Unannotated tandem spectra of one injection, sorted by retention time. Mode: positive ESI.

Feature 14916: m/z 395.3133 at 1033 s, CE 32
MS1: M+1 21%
- large [> 25 %]: 395.3161
- small [≤ 25 %]: 80.9479, 105.0343, 176.9857, 184.0744, 191.0021, 218.8690, 269.9608, 363.2894

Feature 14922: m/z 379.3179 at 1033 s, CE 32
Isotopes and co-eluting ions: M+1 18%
- large [> 25 %]: 80.9476, 145.1163, 184.0735, 298.9784, 302.7910, 347.1671

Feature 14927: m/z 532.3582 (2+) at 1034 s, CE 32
- large [> 25 %]: 532.3547
- small [≤ 25 %]: 80.9474, 105.0335, 113.1075, 345.2312, 388.3859, 1041.7329, 1042.7119

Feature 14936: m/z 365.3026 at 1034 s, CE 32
- large [> 25 %]: 202.8734, 218.8683, 220.8840, 336.9314
- small [≤ 25 %]: 80.9478, 138.0543, 219.8701, 230.8685, 318.9201, 337.9335

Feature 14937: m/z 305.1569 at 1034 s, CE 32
- large [> 25 %]: 218.8682, 220.8840, 305.1584
- small [≤ 25 %]: 67.9351, 201.8661, 202.8735, 203.8801, 219.8752, 234.8995, 290.9633

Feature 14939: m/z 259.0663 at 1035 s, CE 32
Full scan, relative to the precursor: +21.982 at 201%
- large [> 25 %]: 185.0299, 215.0402, 245.0510
- small [≤ 25 %]: 167.0182, 197.0298, 201.0239, 201.8654, 218.8679, 219.8776, 227.0506

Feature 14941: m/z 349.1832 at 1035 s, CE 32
- large [> 25 %]: 349.1827
- small [≤ 25 %]: 80.9473, 139.0158, 200.8781, 216.8745, 218.8875, 268.9940, 272.9819, 302.9477, 320.9557

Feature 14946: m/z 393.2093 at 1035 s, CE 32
- large [> 25 %]: 393.2092
- small [≤ 25 %]: 57.0706, 80.9477, 90.9759, 100.9320, 149.0601, 176.9248, 266.9582, 334.7890

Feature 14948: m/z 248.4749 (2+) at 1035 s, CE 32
- large [> 25 %]: 146.9757, 147.9912, 159.0658, 188.0240, 189.0071, 217.0145, 227.4529, 233.1568, 234.0335, 235.0182

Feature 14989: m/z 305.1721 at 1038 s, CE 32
- large [> 25 %]: 202.8735, 218.8681, 220.8840, 290.9629
- small [≤ 25 %]: 67.9351, 201.8655, 203.8796, 219.8741, 234.9001, 242.9051

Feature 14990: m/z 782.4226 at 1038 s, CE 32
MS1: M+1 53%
- large [> 25 %]: 184.0739
- small [≤ 25 %]: 118.1225, 241.0835, 424.8825, 531.8526, 541.9093, 563.8676, 577.8847, 720.2939, 773.1358

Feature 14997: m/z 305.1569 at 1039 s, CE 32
- large [> 25 %]: 202.8735, 218.8681, 220.8840, 305.1578
- small [≤ 25 %]: 67.9350, 201.8658, 203.8797, 219.8752, 234.8985, 290.9626

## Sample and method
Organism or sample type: Homo sapiens
Instrument: Thermo Q Exactive HF-X Orbitrap
Study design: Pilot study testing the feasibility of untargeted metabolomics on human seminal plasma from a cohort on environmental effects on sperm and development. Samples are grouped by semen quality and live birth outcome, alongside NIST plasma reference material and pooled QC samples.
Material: seminal plasma
Clinical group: normal semen quality
Birth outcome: Live birth
Run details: seminal quality: NSQ
Dataset: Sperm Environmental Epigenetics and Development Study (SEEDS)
